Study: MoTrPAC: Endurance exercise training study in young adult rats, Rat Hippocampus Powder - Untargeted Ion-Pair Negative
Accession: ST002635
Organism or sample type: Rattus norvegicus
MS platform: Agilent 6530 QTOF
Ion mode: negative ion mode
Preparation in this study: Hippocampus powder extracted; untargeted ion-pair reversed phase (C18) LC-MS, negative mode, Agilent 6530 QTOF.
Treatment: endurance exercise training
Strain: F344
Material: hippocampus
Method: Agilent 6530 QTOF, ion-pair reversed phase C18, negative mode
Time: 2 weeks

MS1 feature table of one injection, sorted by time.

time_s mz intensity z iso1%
318 543.021 1.7e3 - -
319 544.979 1.9e3 - -
319 234.976 1.1e3 - -
320 891.113 3.2e3 1 40
320 333.060 2.7e3 - -
320 779.119 2.1e3 - -
321 704.099 1.2e3 - -
322 1033.988 2.3e3 - -
323 1040.039 2.8e3 - -
325 135.030 2.9e3 - -
327 159.941 1.1e3 - -
329 485.034 1.3e3 1 40
330 569.066 2.5e3 - -
330 372.963 1.6e3 - -
330 843.110 1.5e3 - -
330 433.177 1.3e3 - -
330 599.996 1.2e3 - -
332 102.976 2.3e3 - -
332 578.124 1.2e3 - -
332 201.960 1.1e3 - -
335 595.938 2.0e3 - -
337 523.030 1.8e3 - -
338 210.044 3.5e3 - -
338 381.032 1.5e3 - -
338 792.943 1.3e3 - -
338 111.009 1.1e3 - -
339 266.090 5.0e3 - -
339 112.989 3.7e3 - -
339 435.959 3.3e3 1 22
339 587.104 3.1e3 1 32
339 596.943 2.5e3 1 43
339 99.009 2.4e3 - -
339 117.019 1.6e3 - -
339 447.018 1.4e3 - -
340 142.999 4.1e3 - -
340 586.098 3.8e3 - -
340 189.004 3.6e3 - -
340 347.026 2.4e3 - -
340 895.977 2.3e3 1 46
340 417.949 2.2e3 - -
340 89.025 1.7e3 - -
340 401.953 1.4e3 - -
340 628.883 1.3e3 - -
340 721.963 1.2e3 - -
340 1109.307 1.2e3 1 75
340 739.968 1.1e3 - -
341 511.029 5.1e3 1 34
341 326.111 4.8e3 1 29
341 115.004 1.2e3 - -
341 630.902 1.2e3 - -
342 380.030 2.9e3 - -
342 723.974 1.6e3 - -
342 422.926 1.4e3 - -
342 365.035 1.2e3 - -
344 925.271 1.1e3 - -
345 645.122 2.3e3 1 24
345 647.136 1.6e3 1 35
346 59.015 1.8e3 - -
346 663.132 1.4e3 - -
346 471.104 1.1e3 - -
347 385.062 4.1e3 - -
347 1135.336 2.0e3 1 64
347 681.141 1.1e3 - -
347 441.050 1.1e3 - -
348 102.976 4.1e3 - -
348 1023.979 4.0e3 1 21
348 484.132 3.8e3 1 24
348 863.151 3.4e3 - -
348 522.107 3.2e3 - -
348 401.058 3.2e3 - -
348 535.026 2.5e3 - -
348 57.035 2.3e3 - -
348 540.117 2.2e3 - -
348 780.208 1.3e3 1 29
348 553.039 1.2e3 - -
348 223.046 1.1e3 - -
349 367.052 4.1e3 - -
349 419.069 1.7e3 - -
350 655.951 3.4e3 - -
350 421.076 2.0e3 - -
350 625.141 1.9e3 - -
350 261.029 1.5e3 - -
351 383.047 2.8e3 - -
351 343.021 1.9e3 - -
351 564.777 1.8e3 - -
351 1112.025 1.7e3 - -
351 296.008 1.6e3 - -
351 863.017 1.1e3 - -
352 582.068 4.3e3 - -
352 444.820 3.3e3 - -
352 680.044 2.9e3 1 13
352 504.053 2.1e3 - -
352 101.025 1.6e3 - -
352 119.036 1.4e3 - -
352 602.029 1.4e3 - -
352 662.755 1.2e3 - -
352 765.036 1.2e3 - -
352 542.797 1.1e3 - -
353 618.161 2.6e3 - -
353 716.139 2.3e3 - -
353 1017.971 2.0e3 1 36
353 800.004 1.4e3 - -
353 611.144 1.3e3 - -
354 586.855 3.8e3 - -
354 510.859 2.5e3 - -
354 684.831 1.2e3 - -
355 412.882 4.9e3 - -
355 608.837 1.7e3 - -
356 560.141 4.4e3 1 25
356 429.058 1.6e3 - -
356 737.743 1.1e3 - -
357 722.990 5.4e3 1 20
357 639.766 4.3e3 1 14
357 541.789 2.1e3 - -
357 389.061 1.7e3 - -
357 443.812 1.5e3 - -
357 216.928 1.5e3 - -
358 857.700 3.6e3 1 34
358 314.906 3.3e3 - -
358 820.967 2.8e3 1 27
358 428.848 2.0e3 - -
358 728.794 1.7e3 - -
359 526.824 4.1e3 - -
359 291.084 3.8e3 - -
359 842.736 3.5e3 - -
359 759.724 2.5e3 - -
359 625.011 1.2e3 - -
360 630.818 4.3e3 - -
360 744.760 4.1e3 - -
360 343.995 3.4e3 1 24
360 646.784 2.4e3 - -
360 971.644 1.2e3 - -
361 539.950 1.6e3 - -
361 977.662 1.3e3 - -
361 388.064 1.3e3 - -
362 956.680 1.4e3 - -
362 864.717 1.4e3 - -
362 456.010 1.3e3 1 49
363 532.841 3.6e3 - -
363 779.866 1.3e3 - -
364 956.976 3.8e3 - -
364 750.776 1.4e3 - -
364 773.850 1.4e3 - -
364 879.683 1.2e3 - -
364 962.695 1.1e3 - -
364 991.786 1.1e3 - -
365 561.931 2.6e3 - -
365 434.864 1.5e3 - -
365 652.800 1.2e3 - -
365 137.892 1.1e3 - -
366 135.895 3.6e3 - -
368 124.991 2.0e3 - -
369 540.054 1.0e3 - -
370 694.893 1.5e3 - -
371 132.901 1.4e3 - -
371 688.877 1.1e3 - -
371 723.985 1.1e3 - -
372 476.957 2.2e3 - -
372 574.936 2.1e3 - -
373 356.999 1.7e3 - -
373 958.972 1.6e3 1 24
373 850.929 1.6e3 - -
373 604.025 1.5e3 1 34
374 736.988 2.7e3 1 20
374 779.082 2.0e3 - -
374 660.992 1.9e3 - -
374 1012.982 1.6e3 - -
374 886.036 1.5e3 - -
374 153.869 1.5e3 - -
374 752.953 1.5e3 - -
374 596.916 1.5e3 - -
374 1062.096 1.3e3 - -
374 590.902 1.1e3 - -
375 758.969 3.0e3 1 28
375 856.946 2.0e3 - -
375 970.890 1.4e3 - -
375 155.866 1.1e3 - -
375 1132.938 1.0e3 - -
376 921.022 2.9e3 1 35
376 899.038 1.9e3 - -
376 823.045 1.3e3 - -
376 878.926 1.2e3 - -
376 1138.958 1.2e3 - -
376 976.903 1.1e3 - -
377 1061.093 3.4e3 - -
377 541.034 3.3e3 - -
377 1018.999 2.0e3 1 39
377 1083.074 1.9e3 - -
377 1040.985 1.3e3 - -
377 1181.050 1.1e3 1 67
378 259.023 4.5e3 1 10
379 864.054 1.9e3 - -
379 915.007 1.2e3 - -
379 817.033 1.2e3 - -
381 197.808 1.4e3 - -
381 196.895 1.2e3 - -
381 1034.972 1.1e3 - -
382 195.811 1.2e3 - -
390 406.317 1.3e3 1 42
391 425.065 1.2e3 - -
